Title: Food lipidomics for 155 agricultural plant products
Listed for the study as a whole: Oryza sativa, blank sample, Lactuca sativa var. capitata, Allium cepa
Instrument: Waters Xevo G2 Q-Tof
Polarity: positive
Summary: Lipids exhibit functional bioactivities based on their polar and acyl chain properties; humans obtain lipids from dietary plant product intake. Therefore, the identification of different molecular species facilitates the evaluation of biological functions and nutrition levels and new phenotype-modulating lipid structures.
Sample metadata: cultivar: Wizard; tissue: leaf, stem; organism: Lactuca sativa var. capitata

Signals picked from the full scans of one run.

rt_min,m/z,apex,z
13.12,200.061,3.8e2,-
13.15,155.974,3.0e2,-
13.16,188.959,8.4e2,-
13.16,147.929,7.1e2,-
13.16,186.045,3.0e2,-
13.17,197.001,5.1e2,-
13.17,103.955,3.4e2,-
13.17,714.505,3.3e2,-
13.17,171.143,3.1e2,-
13.21,155.970,4.4e2,-
13.22,170.132,5.2e2,-
13.25,146.977,1.3e3,-
13.26,190.958,8.6e2,-
13.26,188.958,5.8e2,-
13.27,207.154,3.8e2,-
13.27,197.002,6.1e2,-
13.29,171.150,5.6e2,-
13.30,105.956,4.4e2,-
13.31,197.005,3.2e2,-
13.31,149.930,6.8e2,-
13.32,188.951,6.4e2,-
13.32,147.930,8.5e2,-
13.32,170.130,4.8e2,-
13.33,197.000,4.9e2,-
13.33,155.974,4.1e2,-
13.35,190.959,5.5e2,-
13.36,188.959,6.5e2,-
13.36,182.988,4.1e2,-
13.36,147.927,3.8e2,-
13.38,149.927,9.2e2,-
13.38,207.159,3.4e2,-
13.39,145.979,8.0e2,-
13.39,197.001,3.5e2,-
13.41,170.128,5.6e2,-
13.41,197.005,5.2e2,-
13.41,149.933,6.3e2,-
13.42,190.957,7.0e2,-
13.44,188.958,6.3e2,-
13.44,118.089,3.7e2,-
13.45,182.985,4.7e2,-
